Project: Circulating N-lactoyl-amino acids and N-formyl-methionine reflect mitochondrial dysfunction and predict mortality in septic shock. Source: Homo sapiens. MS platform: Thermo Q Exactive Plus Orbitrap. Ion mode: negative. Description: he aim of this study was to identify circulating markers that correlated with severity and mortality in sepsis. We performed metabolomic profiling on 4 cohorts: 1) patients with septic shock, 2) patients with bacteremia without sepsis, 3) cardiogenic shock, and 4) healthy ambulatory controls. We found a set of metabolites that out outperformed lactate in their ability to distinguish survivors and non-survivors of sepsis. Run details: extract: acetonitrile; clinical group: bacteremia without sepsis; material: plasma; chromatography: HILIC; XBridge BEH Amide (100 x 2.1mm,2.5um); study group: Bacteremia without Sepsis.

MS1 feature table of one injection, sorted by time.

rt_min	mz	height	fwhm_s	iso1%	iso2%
3.76	251.021	1.2e5	5	-	-
3.76	157.062	9.6e4	9	-	-
3.76	124.040	8.8e4	17	-	-
3.76	102.064	6.8e4	23	-	-
3.78	500.278	9.4e5	8	23	34
3.78	128.047	6.5e5	7	-	-
3.78	305.055	5.2e5	8	-	-
3.78	330.919	4.9e5	6	23	41
3.78	107.050	4.6e5	6	-	-
3.78	100.004	4.1e5	9	-	-
3.78	113.024	3.7e5	13	-	-
3.78	322.126	2.9e5	14	-	-
3.78	243.160	2.9e5	5	-	-
3.78	525.034	2.6e5	7	-	-
3.78	322.093	2.4e5	6	-	-
3.78	151.040	2.4e5	5	-	-
3.78	355.060	2.3e5	5	-	-
3.78	349.002	2.3e5	5	-	-
3.78	475.291	2.2e5	7	-	-
3.78	551.249	2.2e5	14	-	-
3.78	276.978	2.1e5	19	-	-
3.78	164.023	1.9e5	7	-	-
3.78	150.056	1.4e5	8	-	-
3.78	445.114	1.1e5	6	-	-
3.78	110.025	9.9e4	26	-	-
3.78	122.025	9.6e4	29	-	-
3.78	220.887	8.6e4	13	-	-
3.78	227.202	6.2e4	13	-	-
3.80	345.155	9.8e5	8	19	-
3.80	233.084	8.9e5	7	-	-
3.80	253.145	7.6e5	8	-	-
3.80	236.103	4.5e5	7	-	-
3.80	232.087	2.2e5	6	-	-
3.80	520.139	2.1e5	6	-	-
3.80	266.060	1.7e5	8	-	-
3.80	157.087	1.5e5	19	-	-
3.80	206.017	1.2e5	6	-	-
3.80	168.041	1.1e5	11	-	-
3.80	278.975	9.2e4	12	-	-
3.82	267.044	5.6e5	8	-	-
3.82	207.014	5.5e5	8	-	-
3.82	130.087	4.0e5	8	-	-
3.82	251.094	3.9e5	6	-	-
3.82	137.024	3.1e5	7	-	-
3.82	163.007	2.9e5	7	-	-
3.82	147.047	2.6e5	10	-	-
3.82	289.039	2.3e5	6	-	-
3.82	93.035	2.2e5	5	-	-
3.82	232.976	2.1e5	6	-	-
3.82	259.013	2.0e5	7	-	-
3.82	227.021	1.8e5	5	-	-
3.82	226.023	1.8e5	6	-	-
3.82	305.034	1.4e5	5	-	-
3.82	235.069	1.3e5	8	-	-
3.82	223.055	1.2e5	7	-	-
3.82	320.102	7.9e4	5	-	-
3.82	200.986	7.6e4	18	-	-
3.82	220.061	7.3e4	6	-	-
3.82	179.028	6.3e4	6	-	-
3.84	261.089	1.1e6	6	12	-
3.84	208.935	1.0e6	7	-	-
3.84	254.086	8.5e5	6	-	-
3.84	329.088	6.8e5	5	-	-
3.84	181.072	6.2e5	8	-	-
3.84	162.842	6.2e5	10	-	-
3.84	229.048	5.5e5	11	-	-
3.84	647.274	4.4e5	5	37	-
3.84	341.122	4.2e5	6	-	-
3.84	210.932	3.8e5	7	-	-
3.84	100.023	3.0e5	5	-	-
3.84	262.039	3.0e5	6	-	-
3.84	110.899	3.0e5	10	-	-
3.84	301.627	2.8e5	5	-	-
3.84	242.044	2.7e5	7	-	-
3.84	623.344	2.7e5	5	51	-
3.84	166.835	2.7e5	7	-	-
3.84	303.002	2.6e5	5	-	-
3.84	231.045	2.1e5	8	-	-
3.84	179.038	2.0e5	11	-	-
3.84	343.995	2.0e5	10	-	-
3.84	473.276	1.9e5	5	-	-
3.84	182.950	1.8e5	10	-	-
3.84	355.069	1.7e5	6	-	-
3.84	197.045	1.7e5	7	-	-
3.84	144.012	1.7e5	5	-	-
3.84	319.130	1.2e5	8	-	-
3.84	284.024	1.2e5	10	-	-
3.84	168.832	1.2e5	5	-	-
3.84	179.056	1.1e5	7	-	-
3.84	202.072	1.1e5	6	-	-
3.84	177.040	1.0e5	10	-	-
3.84	209.934	9.4e4	5	-	-
3.84	303.021	7.4e4	5	-	-
3.86	96.970	1.0e6	17	-	-
3.86	195.052	9.7e5	5	-	-
3.86	193.035	7.6e5	5	-	-
3.86	194.906	7.5e5	14	-	-
3.86	597.364	5.5e5	5	43	-
3.86	225.113	5.5e5	7	-	-
3.86	164.840	5.4e5	10	-	-
